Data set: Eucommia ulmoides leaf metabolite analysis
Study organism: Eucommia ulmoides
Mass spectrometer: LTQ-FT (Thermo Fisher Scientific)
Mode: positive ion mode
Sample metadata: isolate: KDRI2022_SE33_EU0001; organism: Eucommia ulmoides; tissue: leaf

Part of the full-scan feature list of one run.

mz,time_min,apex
235.181,23.62,8.5e4
867.165,23.71,1.9e5
867.215,23.74,6.4e5
376.038,23.80,1.6e5
1155.278,23.83,2.3e5
420.187,23.89,2.0e5
356.105,23.91,1.9e5
779.238,23.91,1.0e5
415.124,23.95,3.0e5
372.129,23.95,2.4e5
377.085,23.95,2.4e5
732.184,23.95,1.2e5
731.145,23.95,9.1e4
292.090,23.98,7.9e4
355.103,24.02,2.4e6
355.094,24.07,5.0e5
292.090,24.07,1.6e5
355.103,24.10,2.3e6
705.204,24.10,1.3e6
415.124,24.10,9.6e5
291.086,24.10,8.3e5
645.182,24.10,8.0e5
829.242,24.10,5.4e5
791.202,24.10,2.2e5
291.080,24.10,2.2e5
377.085,24.10,2.2e5
769.220,24.10,2.1e5
786.247,24.10,2.0e5
705.170,24.10,1.9e5
415.112,24.10,1.9e5
291.084,24.10,1.5e5
432.151,24.10,1.5e5
829.196,24.10,1.5e5
645.154,24.10,1.3e5
851.224,24.10,1.2e5
846.268,24.10,9.7e4
253.071,24.13,9.1e4
829.224,24.19,1.9e5
356.106,24.28,3.2e5
726.225,24.28,1.3e5
432.151,24.28,7.9e4
713.157,24.31,8.6e5
377.085,24.31,2.9e5
713.123,24.31,1.2e5
713.143,24.33,1.1e5
731.180,24.35,3.9e5
355.103,24.38,9.2e5
376.038,24.38,2.2e5
867.215,24.38,1.8e5
761.251,24.43,1.8e5
778.278,24.43,1.6e5
783.233,24.43,1.3e5
235.181,24.54,9.1e4
425.142,24.57,1.6e5
235.181,24.68,1.0e5
556.239,24.78,6.6e5
561.195,24.78,6.4e5
1094.446,24.78,1.6e5
1099.401,24.78,1.2e5
359.149,24.78,1.0e5
915.366,24.78,9.6e4
341.139,24.78,9.4e4
556.218,24.78,8.9e4
561.173,24.78,8.4e4
561.186,24.78,8.2e4
713.157,24.81,1.2e5
789.246,24.81,8.0e4
579.150,24.93,3.6e5
538.279,24.95,1.4e5
538.286,25.01,1.2e6
543.242,25.01,6.2e5
538.266,25.01,1.7e5
1058.540,25.01,1.6e5
1063.495,25.01,1.6e5
521.260,25.01,1.4e5
543.222,25.01,1.1e5
434.202,25.38,1.3e5
521.202,25.51,3.1e5
556.239,25.51,2.7e5
561.195,25.51,2.6e5
377.084,25.51,2.5e5
915.291,25.51,9.6e4
586.250,25.54,8.4e4
376.038,25.61,2.1e5
415.150,25.61,1.3e5
731.180,25.64,9.2e5
355.103,25.64,7.4e5
372.129,25.64,5.8e5
726.225,25.64,4.0e5
377.085,25.64,3.9e5
538.286,25.64,2.5e5
709.198,25.64,2.2e5
731.145,25.64,2.1e5
355.094,25.64,1.6e5
897.338,25.64,1.5e5
731.167,25.64,1.5e5
372.120,25.64,1.4e5
356.106,25.64,1.2e5
543.242,25.64,1.1e5
551.124,25.64,1.0e5
377.075,25.64,8.9e4
1085.277,25.64,8.1e4
726.190,25.64,8.1e4
892.382,25.68,1.0e5
372.126,25.68,8.9e4
760.340,25.72,1.4e5
765.295,25.75,2.4e5
406.244,25.75,1.5e5
411.199,25.75,9.5e4
376.038,25.79,2.2e5
235.181,25.79,1.0e5
705.237,25.96,1.2e5
700.282,25.96,9.5e4
409.183,25.96,7.9e4
561.195,25.99,2.8e5
556.239,25.99,2.7e5
521.202,25.99,2.1e5
387.202,25.99,1.1e5
481.132,25.99,1.1e5
476.177,26.02,1.1e5
376.039,26.17,1.3e5
771.236,26.17,8.5e4
697.162,26.19,4.3e5
441.233,26.25,9.7e4
235.180,26.25,9.0e4
463.215,26.25,8.5e4
376.040,26.30,8.2e4
482.123,26.33,3.2e5
291.086,26.35,2.2e5
235.181,26.37,7.9e4
439.121,26.50,1.4e5
235.181,26.52,8.5e4
730.293,26.58,1.4e5
735.248,26.58,1.2e5
449.200,26.58,9.2e4
444.244,26.58,8.7e4
867.198,26.75,1.4e5
455.249,26.82,1.6e5
867.215,26.86,3.5e5
867.165,26.86,9.0e4
579.150,26.86,8.8e4
302.124,26.90,8.7e4
1155.278,26.99,1.7e5
351.071,27.10,3.1e5
765.259,27.19,2.3e5
760.303,27.19,1.8e5
753.259,27.45,8.2e4
376.038,27.59,1.8e5
235.181,27.59,1.0e5
741.183,27.59,8.8e4
743.204,27.62,2.0e5
235.181,27.80,8.0e4
561.195,27.89,1.0e5
376.038,27.95,1.4e5
579.150,28.06,6.6e5
579.128,28.06,9.9e4
591.205,28.56,2.2e5
586.250,28.56,2.0e5
551.213,28.56,1.8e5
235.181,28.56,8.0e4
741.183,28.64,9.3e4
621.216,28.72,1.0e5
616.260,28.75,1.1e5
538.286,29.01,9.2e4
347.168,29.11,1.1e5
619.128,29.18,4.3e5
597.122,29.18,2.2e5
597.158,29.18,9.0e4
597.145,29.22,1.1e6
376.038,29.22,1.8e5
235.181,29.26,1.0e5
611.161,29.41,9.1e4
846.268,29.46,1.6e5
829.241,29.50,2.0e5
851.223,29.50,9.9e4
235.181,29.55,8.8e4
926.367,29.78,1.4e5
729.276,29.82,1.9e5
931.322,29.82,1.3e5
469.264,30.01,1.1e5
235.181,30.05,9.0e4
567.098,30.05,8.3e4
599.197,30.08,5.0e5
621.180,30.08,1.6e5
599.174,30.08,8.8e4
522.291,30.12,1.1e5
376.038,30.22,2.2e5
705.129,30.25,1.7e5
683.147,30.27,8.8e5
683.115,30.27,2.0e5
683.135,30.27,1.4e5
611.161,30.33,1.6e6
611.137,30.33,2.6e5
633.143,30.35,2.6e5
378.037,30.35,1.5e5
769.220,30.35,1.1e5
846.269,30.35,8.0e4
235.181,30.41,8.8e4
507.280,30.47,1.0e5
524.307,30.47,9.7e4
